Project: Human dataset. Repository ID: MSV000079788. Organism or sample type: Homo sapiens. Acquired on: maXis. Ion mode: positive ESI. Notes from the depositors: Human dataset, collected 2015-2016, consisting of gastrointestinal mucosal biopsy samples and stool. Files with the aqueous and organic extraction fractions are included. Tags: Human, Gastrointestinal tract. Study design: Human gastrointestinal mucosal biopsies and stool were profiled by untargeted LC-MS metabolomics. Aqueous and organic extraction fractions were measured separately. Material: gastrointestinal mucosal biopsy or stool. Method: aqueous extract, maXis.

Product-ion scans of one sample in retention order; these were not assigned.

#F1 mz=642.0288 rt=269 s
#1 199.106/35
#2 201.122/25
#3 226.115/91
#4 229.124/33
#5 309.151/25
#6 311.186/30
#7 325.186/28
#8 341.148/28
#9 478.247/27
#10 513.256/24
#11 526.306/24
#12 546.307/41
#13 602.023/100
#14 603.028/27

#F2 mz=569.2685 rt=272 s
#1 110.070/54
#2 120.081/17
#3 136.075/35
#4 166.061/18
#5 174.090/11
#6 192.101/13
#7 207.123/12
#8 225.096/12
#9 235.119/25
#10 237.123/100
#11 238.126/11
#12 265.119/14
#13 283.142/12
#14 400.164/12

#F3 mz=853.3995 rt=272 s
#1 110.072/25
#2 235.119/37
#3 237.123/70
#4 246.151/21
#5 265.116/52
#6 266.120/22
#7 412.186/26
#8 467.712/19
#9 589.771/38
#10 599.283/28
#11 647.802/30
#12 648.327/20
#13 721.336/28
#14 853.394/100

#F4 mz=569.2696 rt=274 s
#1 110.071/47
#2 120.080/15
#3 136.074/35
#4 166.061/10
#5 192.101/16
#6 207.122/9
#7 229.118/10
#8 235.118/29
#9 237.123/100
#10 238.125/11
#11 265.118/20
#12 285.131/12
#13 400.160/11
#14 497.214/12

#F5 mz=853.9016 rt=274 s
#1 120.082/39
#2 229.115/34
#3 235.123/46
#4 237.122/100
#5 238.129/31
#6 265.116/78
#7 266.119/40
#8 533.748/40
#9 540.734/30
#10 541.251/39
#11 599.293/39
#12 647.804/42
#13 695.319/30
#14 853.896/59

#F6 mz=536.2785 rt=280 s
#1 104.052/21
#2 120.081/47
#3 130.063/17
#4 132.080/16
#5 206.099/46
#6 207.112/21
#7 233.165/15
#8 248.161/35
#9 251.120/100
#10 252.123/18
#11 282.146/23
#12 349.206/24
#13 428.250/16
#14 446.260/55

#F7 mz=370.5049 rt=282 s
#1 167.017/53
#2 199.983/50
#3 202.980/50
#4 247.935/59
#5 258.976/58
#6 275.161/54
#7 297.989/94
#8 298.976/50
#9 311.944/56
#10 313.945/100
#11 331.951/52
#12 335.650/50
#13 367.152/49

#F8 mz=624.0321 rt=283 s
#1 331.952/1
#2 373.962/1
#3 393.970/3
#4 413.975/2
#5 415.972/2
#6 455.985/2
#7 475.993/3
#8 477.987/4
#9 540.005/11
#10 541.012/1
#11 558.014/5
#12 622.028/100
#13 624.034/2

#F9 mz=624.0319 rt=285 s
#1 331.952/1
#2 351.960/1
#3 373.962/1
#4 393.969/4
#5 413.976/3
#6 415.972/2
#7 455.984/3
#8 475.993/3
#9 477.987/5
#10 540.006/12
#11 541.007/2
#12 558.013/5
#13 622.028/100
#14 624.032/2

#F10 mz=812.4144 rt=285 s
#1 153.099/13
#2 171.113/17
#3 199.105/22
#4 201.124/13
#5 217.134/12
#6 261.157/30
#7 300.151/15
#8 318.163/100
#9 319.169/18
#10 330.182/30
#11 364.160/13
#12 465.232/16
#13 477.249/22
#14 812.404/38

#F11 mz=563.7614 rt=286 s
#1 110.071/27
#2 120.081/20
#3 136.075/30
#4 146.057/21
#5 166.061/43
#6 174.095/24
#7 188.069/79
#8 209.140/26
#9 235.118/57
#10 237.123/100
#11 238.129/22
#12 265.118/31
#13 285.134/20
#14 382.169/20

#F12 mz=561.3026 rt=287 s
#1 110.071/28
#2 129.103/21
#3 136.076/33
#4 146.061/38
#5 166.062/20
#6 188.069/77
#7 205.098/35
#8 235.116/27
#9 237.123/100
#10 238.127/20
#11 279.154/30
#12 400.160/32
#13 457.184/20
#14 497.217/21

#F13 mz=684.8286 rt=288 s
#1 110.070/21
#2 132.074/14
#3 157.131/24
#4 172.073/12
#5 276.126/14
#6 403.709/12
#7 442.207/12
#8 446.217/12
#9 522.579/13
#10 527.280/14
#11 539.995/13
#12 622.025/100
#13 623.032/28
#14 644.012/13

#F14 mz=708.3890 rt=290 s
#1 120.080/53
#2 129.101/36
#3 209.093/14
#4 216.134/36
#5 233.164/100
#6 261.159/56
#7 262.167/19
#8 288.154/28
#9 332.195/13
#10 339.158/22
#11 498.254/17
#12 523.826/14
#13 611.336/18
#14 622.024/14

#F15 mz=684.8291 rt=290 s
#1 120.080/35
#2 157.133/12
#3 159.093/10
#4 185.126/17
#5 187.110/13
#6 192.081/10
#7 240.180/10
#8 374.125/9
#9 447.243/9
#10 509.244/14
#11 622.028/100
#12 623.025/20
#13 624.038/18
#14 642.568/10

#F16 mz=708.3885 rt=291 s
#1 120.079/79
#2 129.101/60
#3 216.133/24
#4 226.151/26
#5 233.162/100
#6 240.128/25
#7 261.159/79
#8 284.154/22
#9 288.157/25
#10 332.192/23
#11 402.212/22
#12 410.202/24
#13 454.261/24
#14 498.252/28

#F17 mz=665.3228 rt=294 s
#1 120.078/33
#2 129.099/14
#3 157.069/11
#4 247.124/12
#5 294.188/11
#6 343.185/11
#7 427.231/11
#8 429.258/14
#9 539.999/15
#10 602.015/16
#11 615.658/11
#12 622.027/100
#13 623.029/11
#14 624.063/11

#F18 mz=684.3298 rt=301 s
#1 129.104/18
#2 136.077/19
#3 146.115/27
#4 186.082/16
#5 261.148/18
#6 385.193/14
#7 547.929/13
#8 569.003/19
#9 593.254/15
#10 622.029/100
#11 623.034/22
#12 624.017/15
#13 655.033/14
#14 669.251/16

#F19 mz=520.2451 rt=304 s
#1 110.071/26
#2 120.079/19
#3 136.076/68
#4 162.110/15
#5 166.061/33
#6 192.099/24
#7 219.110/16
#8 235.116/53
#9 237.121/100
#10 238.126/29
#11 257.134/21
#12 285.135/22
#13 394.190/19
#14 501.243/15

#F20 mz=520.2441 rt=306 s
#1 120.081/28
#2 136.077/64
#3 166.058/19
#4 192.100/33
#5 193.104/17
#6 207.121/24
#7 235.120/50
#8 237.123/100
#9 257.137/23
#10 266.122/21
#11 278.114/19
#12 285.138/33
#13 364.182/19
#14 400.152/18

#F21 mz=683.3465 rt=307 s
#1 102.054/17
#2 120.069/20
#3 126.053/13
#4 129.104/17
#5 171.111/13
#6 191.855/11
#7 201.122/15
#8 209.102/17
#9 276.960/11
#10 456.225/13
#11 558.017/12
#12 622.028/100
#13 623.035/16
#14 673.266/11

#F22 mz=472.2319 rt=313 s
#1 104.052/33
#2 120.079/66
#3 171.110/29
#4 185.091/24
#5 203.098/25
#6 206.100/85
#7 208.096/26
#8 213.084/24
#9 221.110/40
#10 233.161/38
#11 251.122/100
#12 279.116/62
#13 318.169/37
#14 330.183/39

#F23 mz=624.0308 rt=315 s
#1 331.954/2
#2 351.962/1
#3 353.955/1
#4 393.971/3
#5 413.976/3
#6 415.971/2
#7 455.985/2
#8 475.991/3
#9 477.988/4
#10 540.005/13
#11 541.007/2
#12 558.016/4
#13 622.028/100
#14 624.032/2

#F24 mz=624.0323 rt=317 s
#1 331.953/1
#2 393.969/3
#3 413.975/2
#4 415.971/2
#5 455.988/3
#6 475.993/3
#7 477.988/5
#8 540.005/11
#9 541.011/2
#10 558.016/4
#11 622.029/100
#12 624.031/2

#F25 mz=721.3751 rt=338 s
#1 101.072/29
#2 102.053/24
#3 110.069/29
#4 120.081/48
#5 129.101/61
#6 132.103/23
#7 136.076/100
#8 171.111/25
#9 172.122/25
#10 187.143/33
#11 191.117/27
#12 244.131/25
#13 355.159/29
#14 437.213/23

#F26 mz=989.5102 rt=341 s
#1 129.101/100
#2 173.131/47
#3 201.122/29
#4 218.115/29
#5 342.175/29
#6 358.180/34
#7 414.238/28
#8 428.226/36
#9 513.305/29
#10 522.939/37
#11 593.319/64
#12 593.822/69
#13 677.367/35
#14 691.388/28

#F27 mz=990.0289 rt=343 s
#1 129.065/19
#2 129.102/100
#3 155.082/19
#4 173.128/34
#5 187.080/18
#6 230.153/25
#7 498.247/27
#8 513.306/23
#9 593.319/34
#10 593.816/35
#11 594.315/24
#12 616.306/22
#13 691.370/19
#14 692.371/20

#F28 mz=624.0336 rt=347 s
#1 289.943/1
#2 331.954/2
#3 351.961/1
#4 393.967/3
#5 413.977/2
#6 415.970/2
#7 455.987/3
#8 475.993/3
#9 477.988/6
#10 540.004/13
#11 541.007/2
#12 558.014/5
#13 622.029/100
#14 624.032/2

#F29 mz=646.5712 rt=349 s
#1 110.070/40
#2 120.080/45
#3 129.101/38
#4 136.076/83
#5 201.086/32
#6 209.103/34
#7 221.093/29
#8 248.159/34
#9 365.196/45
#10 394.174/35
#11 436.230/33
#12 446.255/100
#13 493.248/41
#14 622.291/31

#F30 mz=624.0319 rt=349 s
#1 289.942/1
#2 331.952/2
#3 393.970/4
#4 413.974/2
#5 415.972/2
#6 455.986/2
#7 457.982/1
#8 475.993/3
#9 477.988/5
#10 540.003/13
#11 541.007/2
#12 558.014/4
#13 622.028/100
#14 624.031/3
